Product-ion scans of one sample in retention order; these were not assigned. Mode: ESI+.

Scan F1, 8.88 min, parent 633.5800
252.2689 = 9.2%
253.2730 = 6.7%
264.2695 = 100.0%
265.2728 = 76.4%
282.2800 = 15.7%
283.2842 = 13.5%
368.3893 = 3.8%
369.3937 = 3.7%
603.6287 = 9.2%
615.6278 = 36.6%

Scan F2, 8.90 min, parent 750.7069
264.2685 = 15.1%
265.2718 = 8.7%
282.2780 = 2.1%
603.6224 = 2.1%
615.6237 = 9.2%
632.6298 = 19.3%
633.6367 = 100.0%
650.6473 = 5.5%
651.6477 = 35.1%
709.3792 = 11.3%

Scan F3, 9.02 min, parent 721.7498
59.0635 = 8.8%
88.1140 = 7.5%
268.3008 = 5.6%
451.2198 = 5.6%
580.5326 = 9.9%
604.6227 = 7.5%
604.6464 = 7.4%
622.6486 = 100.0%
634.6540 = 7.1%
721.7549 = 40.2%

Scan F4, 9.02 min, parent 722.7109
59.0635 = 12.9%
423.3436 = 7.5%
425.3637 = 24.0%
449.3604 = 15.6%
463.3778 = 8.0%
547.4716 = 6.2%
561.4863 = 7.0%
575.5009 = 19.3%
623.6497 = 9.9%
722.7096 = 100.0%

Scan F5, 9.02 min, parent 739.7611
88.1138 = 27.3%
368.3903 = 2.1%
461.3642 = 2.2%
575.4988 = 2.6%
597.4916 = 2.1%
634.6505 = 26.4%
648.6543 = 2.5%
652.6532 = 64.3%
704.5728 = 2.2%
739.7615 = 100.0%

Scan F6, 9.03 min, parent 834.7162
184.0737 = 8.9%
523.4750 = 6.7%
535.4360 = 14.8%
549.4855 = 8.7%
561.4535 = 20.7%
577.5220 = 23.0%
589.4835 = 9.7%
601.5186 = 7.8%
817.6883 = 22.2%
834.7133 = 100.0%

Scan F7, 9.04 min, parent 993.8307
100.1124 = 5.7%
184.0721 = 2.7%
711.5488 = 1.3%
906.7166 = 3.2%
931.6200 = 2.9%
933.6196 = 2.0%
933.6465 = 2.7%
970.8498 = 1.5%
990.4871 = 1.5%
993.8171 = 100.0%

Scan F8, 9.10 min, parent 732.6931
88.1135 = 11.8%
184.0713 = 9.6%
337.2688 = 0.9%
370.3473 = 1.4%
370.3636 = 1.6%
645.5982 = 2.1%
672.5877 = 1.1%
697.6015 = 1.3%
715.5956 = 1.2%
732.6940 = 100.0%

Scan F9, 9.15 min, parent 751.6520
59.0620 = 14.2%
88.1132 = 2.7%
551.5025 = 1.0%
552.5068 = 5.9%
650.6382 = 0.9%
652.6555 = 3.0%
710.3869 = 1.7%
716.5746 = 0.8%
749.2363 = 1.0%
751.6526 = 100.0%

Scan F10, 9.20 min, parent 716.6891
59.0638 = 23.7%
460.3342 = 0.6%
716.6896 = 100.0%

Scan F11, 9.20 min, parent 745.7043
88.0772 = 20.6%
88.1133 = 20.2%
184.0734 = 0.7%
604.5444 = 0.9%
743.3118 = 0.5%
745.7113 = 100.0%

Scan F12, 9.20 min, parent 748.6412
264.2644 = 3.5%
451.3784 = 9.9%
453.3965 = 3.4%
475.3792 = 7.6%
547.4728 = 7.6%
575.5012 = 12.4%
589.5159 = 6.5%
680.6218 = 14.6%
730.7084 = 9.9%
748.6378 = 100.0%

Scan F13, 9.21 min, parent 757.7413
55.0574 = 1.7%
83.0871 = 5.2%
100.1131 = 78.1%
337.2403 = 3.0%
338.2458 = 2.3%
697.5833 = 8.5%
755.3182 = 1.9%
757.7397 = 100.0%

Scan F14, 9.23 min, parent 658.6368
360.3502 = 14.5%
640.6268 = 100.0%

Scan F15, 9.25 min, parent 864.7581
551.5014 = 11.1%
564.4687 = 6.3%
565.4739 = 8.5%
573.4856 = 23.5%
577.5154 = 25.5%
590.4794 = 5.9%
591.4909 = 17.2%
829.7277 = 46.4%
847.7325 = 6.9%
864.7585 = 100.0%

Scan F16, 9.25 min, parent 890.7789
261.2213 = 7.3%
573.4868 = 20.6%
575.5013 = 6.8%
577.5164 = 29.2%
591.4935 = 8.6%
599.5019 = 25.9%
601.5168 = 6.8%
837.7297 = 9.7%
855.7397 = 100.0%
890.7736 = 65.3%

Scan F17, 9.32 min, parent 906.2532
207.0316 = 1.4%
221.0846 = 3.4%
281.0508 = 3.5%
341.0167 = 4.5%
355.0697 = 13.5%
429.0884 = 16.9%
503.0993 = 1.9%
870.7569 = 1.3%
889.2116 = 1.5%
906.2540 = 100.0%

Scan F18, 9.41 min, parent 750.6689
88.1129 = 8.6%
451.3761 = 8.2%
453.3928 = 8.7%
477.3928 = 11.3%
479.4104 = 3.3%
493.4207 = 3.8%
521.4518 = 2.9%
549.4880 = 14.3%
575.5003 = 5.8%
750.6625 = 100.0%

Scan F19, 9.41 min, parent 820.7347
83.0871 = 0.8%
88.1137 = 0.7%
100.1130 = 11.5%
509.4577 = 0.5%
542.4146 = 0.6%
620.4664 = 0.9%
743.6173 = 1.2%
803.6846 = 0.7%
820.7306 = 100.0%

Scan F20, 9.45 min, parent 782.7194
88.0769 = 8.1%
88.1134 = 51.3%
184.0726 = 100.0%
523.4740 = 14.7%
551.5008 = 78.1%
577.5097 = 4.7%
579.5324 = 4.7%
599.4936 = 7.0%
723.4886 = 13.8%
747.6092 = 4.7%

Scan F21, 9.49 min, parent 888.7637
575.4985 = 15.6%
577.5125 = 15.8%
589.4784 = 10.7%
591.4978 = 8.9%
601.5168 = 18.1%
603.5277 = 4.9%
615.4935 = 19.1%
853.7263 = 3.5%
871.7290 = 15.0%
888.7601 = 100.0%

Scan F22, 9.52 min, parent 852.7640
184.0717 = 15.1%
531.4358 = 11.9%
537.4795 = 10.7%
579.4952 = 30.9%
593.4943 = 12.5%
623.5015 = 10.3%
769.6397 = 9.1%
770.6342 = 100.0%
801.6533 = 11.8%
817.6586 = 22.8%

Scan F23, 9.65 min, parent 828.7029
264.2683 = 3.8%
507.4382 = 12.0%
530.5284 = 3.5%
531.4404 = 2.9%
561.4890 = 4.4%
573.4860 = 3.0%
599.5004 = 3.5%
810.7635 = 26.2%
811.6743 = 6.3%
828.7011 = 100.0%

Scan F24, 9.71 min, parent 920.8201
601.5153 = 81.7%
603.5320 = 46.7%
604.5335 = 12.3%
605.5444 = 68.0%
619.5263 = 13.8%
620.5270 = 31.2%
621.5316 = 37.0%
867.7720 = 8.6%
885.7863 = 100.0%
903.7722 = 21.3%

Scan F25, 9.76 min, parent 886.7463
88.1131 = 4.5%
575.5007 = 16.8%
577.5171 = 31.6%
599.5026 = 1.9%
601.5137 = 2.6%
602.5241 = 2.7%
603.5334 = 2.2%
851.7079 = 2.1%
869.7152 = 11.9%
886.7578 = 100.0%

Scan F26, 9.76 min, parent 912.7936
88.0770 = 2.6%
88.1133 = 9.6%
575.5012 = 4.7%
599.4985 = 3.3%
601.5159 = 100.0%
603.5319 = 54.2%
613.4792 = 7.1%
615.4947 = 3.4%
877.7271 = 3.2%
895.7326 = 30.4%

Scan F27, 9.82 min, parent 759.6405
125.0023 = 2.5%
184.0720 = 73.7%
185.0749 = 10.2%
517.4156 = 2.7%
757.1493 = 2.3%
759.6359 = 100.0%

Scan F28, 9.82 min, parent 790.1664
100.1195 = 12.5%
184.0715 = 44.5%
495.4404 = 20.9%
549.4686 = 7.3%
551.4963 = 79.7%
577.5294 = 22.5%
605.5593 = 100.0%

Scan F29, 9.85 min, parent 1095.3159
59.0622 = 2.9%
823.6516 = 4.8%
849.6644 = 0.8%
1029.8293 = 1.8%
1035.5988 = 8.4%
1095.3174 = 100.0%

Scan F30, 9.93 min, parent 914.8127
88.0771 = 4.4%
88.1137 = 20.3%
601.5176 = 8.2%
603.5331 = 100.0%
615.4954 = 7.8%
897.7513 = 21.3%

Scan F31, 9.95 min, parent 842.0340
88.1136 = 54.8%
507.4355 = 38.1%
509.4563 = 67.0%
547.4581 = 39.5%
561.4778 = 64.1%
563.5071 = 32.1%
578.5151 = 32.5%
579.5204 = 32.5%
743.0022 = 100.0%
743.0247 = 87.5%

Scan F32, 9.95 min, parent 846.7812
547.4658 = 50.6%
548.4750 = 51.8%
549.4821 = 89.8%
550.4906 = 99.0%
551.4933 = 100.0%
572.4749 = 49.3%
573.4795 = 76.2%
575.4940 = 59.0%
601.5106 = 61.0%
829.7175 = 91.7%

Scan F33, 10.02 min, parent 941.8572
88.0771 = 15.2%
88.1139 = 100.0%
89.1168 = 9.6%
100.1135 = 20.1%
604.5367 = 5.3%
630.5530 = 4.5%
924.7692 = 3.9%
938.8194 = 5.3%

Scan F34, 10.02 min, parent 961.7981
59.0633 = 3.0%
521.4577 = 0.8%
876.7077 = 13.1%
901.6780 = 19.0%
902.6594 = 1.9%
903.7193 = 3.6%
926.7932 = 1.7%
926.8378 = 0.8%
944.8162 = 2.2%
961.7935 = 100.0%

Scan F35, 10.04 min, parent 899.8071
577.5043 = 10.8%
598.4896 = 18.2%
599.4938 = 46.0%
600.5008 = 57.8%
601.5089 = 70.1%
602.5138 = 79.2%
603.5227 = 52.8%
604.5248 = 44.3%
864.7480 = 10.6%
882.7503 = 100.0%

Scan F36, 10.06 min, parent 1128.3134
221.0833 = 3.0%
281.0521 = 3.4%
295.1028 = 1.4%
355.0686 = 11.0%
429.0891 = 10.8%
503.1028 = 2.9%
577.1197 = 1.5%
1111.2675 = 1.4%
1111.2958 = 1.5%
1128.3082 = 100.0%

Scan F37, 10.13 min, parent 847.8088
547.4710 = 49.9%
548.4736 = 74.4%
549.4855 = 76.4%
550.4881 = 100.0%
573.4859 = 66.7%
574.4888 = 98.2%
575.5010 = 55.6%
576.5035 = 87.4%
602.5206 = 76.2%
830.7288 = 48.2%

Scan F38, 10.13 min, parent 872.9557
263.2359 = 13.2%
313.2731 = 7.9%
573.4830 = 63.9%
575.4987 = 96.7%
577.5114 = 21.5%
599.4985 = 95.3%
601.5126 = 68.5%
837.7297 = 15.6%
855.7372 = 100.0%
869.9793 = 6.9%

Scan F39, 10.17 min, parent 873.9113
573.4840 = 34.9%
574.4869 = 49.1%
575.4976 = 70.8%
576.5012 = 95.0%
577.5150 = 38.0%
578.5173 = 41.0%
599.4981 = 57.9%
600.5019 = 90.6%
602.5162 = 36.7%
856.7395 = 100.0%

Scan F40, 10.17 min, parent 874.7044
574.4874 = 27.4%
575.4946 = 49.9%
576.5014 = 70.6%
577.5049 = 70.1%
578.5176 = 21.9%
579.5209 = 21.6%
599.4994 = 21.1%
600.5021 = 60.3%
601.5056 = 100.0%
857.7430 = 66.7%

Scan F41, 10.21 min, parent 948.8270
339.2892 = 8.7%
575.5016 = 13.4%
601.5183 = 100.0%
603.5329 = 42.9%
625.5174 = 19.2%
627.5350 = 39.2%
649.5186 = 45.8%
651.5336 = 28.5%
675.5334 = 15.1%
931.7729 = 49.0%

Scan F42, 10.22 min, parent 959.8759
88.1131 = 7.5%
102.1292 = 11.1%
116.1443 = 32.0%
117.1452 = 4.1%
801.6927 = 11.1%
801.7207 = 6.1%
854.8380 = 12.3%
860.8375 = 12.8%
877.7248 = 100.0%
941.8560 = 5.7%

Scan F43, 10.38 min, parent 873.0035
261.2172 = 3.3%
263.2381 = 3.5%
551.5054 = 4.4%
573.4813 = 36.7%
575.5002 = 100.0%
577.5167 = 28.3%
599.4997 = 73.3%
601.5180 = 21.4%
603.5359 = 3.9%
855.7393 = 30.1%

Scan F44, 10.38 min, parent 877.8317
575.4980 = 12.3%
576.5043 = 48.2%
577.5085 = 90.1%
578.5146 = 100.0%
579.5235 = 79.1%
580.5259 = 58.6%
602.5193 = 46.7%
603.5230 = 90.9%
604.5270 = 82.1%
860.7670 = 29.6%

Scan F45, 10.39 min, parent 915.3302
609.8647 = 4.7%
610.8709 = 44.5%
611.8776 = 48.5%
612.8839 = 30.0%
613.8883 = 11.2%
614.8917 = 1.4%
915.3294 = 100.0%

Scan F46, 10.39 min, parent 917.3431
611.8772 = 10.8%
612.8829 = 85.2%
613.8900 = 57.6%
614.8936 = 6.5%
917.3406 = 100.0%

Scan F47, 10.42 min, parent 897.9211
575.5041 = 41.4%
576.5082 = 95.7%
598.4945 = 45.5%
599.5004 = 59.0%
600.4866 = 33.5%
600.5088 = 41.2%
624.5201 = 32.2%
782.5607 = 48.9%
810.5991 = 32.8%
880.7509 = 100.0%

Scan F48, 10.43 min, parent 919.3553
612.8826 = 2.6%
613.8875 = 30.9%
614.8920 = 59.0%
615.8975 = 3.8%
919.3506 = 100.0%

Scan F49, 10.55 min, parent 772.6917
100.1124 = 27.3%
184.0744 = 15.7%
343.1781 = 1.1%
344.1988 = 8.5%
772.6918 = 100.0%

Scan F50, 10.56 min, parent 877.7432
575.5013 = 33.3%
576.5043 = 47.1%
577.5147 = 82.8%
578.5182 = 100.0%
579.5312 = 29.4%
580.5340 = 41.3%
603.5306 = 70.2%
604.5344 = 90.7%
606.5481 = 7.9%
860.7754 = 16.0%

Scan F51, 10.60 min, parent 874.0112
573.4867 = 15.1%
574.4894 = 24.8%
575.4991 = 55.2%
576.5056 = 100.0%
591.5321 = 19.5%
599.5016 = 31.0%
600.5033 = 65.8%
602.5210 = 22.7%
603.5380 = 15.0%
856.7433 = 48.4%

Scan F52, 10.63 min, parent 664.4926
147.1172 = 2.1%
175.1493 = 2.1%
369.3497 = 100.0%
377.2663 = 3.0%
608.3724 = 3.4%
629.5325 = 4.9%

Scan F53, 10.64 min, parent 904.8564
575.5012 = 8.1%
601.5176 = 14.9%
602.5214 = 48.6%
603.5274 = 76.4%
604.5367 = 82.2%
605.5405 = 100.0%
606.5519 = 42.0%
607.5562 = 52.3%
631.5583 = 13.1%
887.7943 = 19.9%

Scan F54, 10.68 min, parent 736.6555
88.0777 = 23.6%
88.1133 = 16.0%
116.1459 = 6.8%
178.9983 = 2.6%
369.3509 = 8.8%
431.2843 = 5.5%
456.2811 = 2.2%
611.2532 = 2.6%
701.5605 = 8.3%
736.6601 = 100.0%

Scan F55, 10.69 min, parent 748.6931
83.0859 = 1.6%
100.1129 = 33.1%
184.0711 = 0.8%
319.1958 = 1.0%
320.2027 = 1.5%
369.3488 = 1.7%
370.3515 = 2.3%
379.2153 = 0.9%
380.2183 = 1.1%
748.6916 = 100.0%

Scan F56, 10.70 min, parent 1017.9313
157.0942 = 2.7%
369.3480 = 37.6%
737.6992 = 3.3%
859.7428 = 5.7%
883.7591 = 4.2%
918.9088 = 4.7%
957.6862 = 3.4%
957.7299 = 13.4%
959.8023 = 13.8%
1017.9354 = 100.0%

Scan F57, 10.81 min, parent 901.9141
578.5255 = 6.0%
599.4980 = 5.3%
600.5051 = 9.8%
601.5174 = 50.1%
602.5200 = 100.0%
602.6188 = 4.4%
603.5325 = 27.6%
604.5325 = 71.7%
628.5359 = 6.6%
884.7729 = 28.5%

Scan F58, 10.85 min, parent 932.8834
601.5189 = 13.1%
602.5200 = 44.6%
603.5292 = 83.5%
630.5547 = 12.6%
631.5625 = 39.8%
632.5676 = 45.0%
633.5758 = 100.0%
634.5831 = 41.3%
635.5894 = 58.8%
915.8265 = 22.5%

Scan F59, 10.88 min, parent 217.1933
54.9922 = 11.9%
98.9768 = 100.0%
111.0406 = 5.6%
116.1449 = 11.5%
157.0181 = 13.4%
157.1260 = 6.7%
158.0172 = 74.9%
161.1301 = 6.8%
173.0779 = 21.0%
217.1920 = 55.0%

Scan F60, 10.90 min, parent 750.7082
83.0881 = 2.4%
88.1132 = 5.2%
100.1124 = 34.8%
162.1386 = 0.8%
321.2085 = 2.3%
322.2165 = 1.6%
369.3592 = 4.0%
370.3554 = 2.3%
663.4420 = 2.5%
750.7114 = 100.0%

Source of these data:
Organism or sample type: Homo sapiens
Study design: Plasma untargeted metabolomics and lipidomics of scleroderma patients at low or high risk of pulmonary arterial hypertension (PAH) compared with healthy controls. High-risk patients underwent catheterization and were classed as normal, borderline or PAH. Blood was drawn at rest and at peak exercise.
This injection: treatment: peak exercise; method: reversed-phase LC-MS, positive mode, QTOF; clinical group: healthy control; material: plasma
Data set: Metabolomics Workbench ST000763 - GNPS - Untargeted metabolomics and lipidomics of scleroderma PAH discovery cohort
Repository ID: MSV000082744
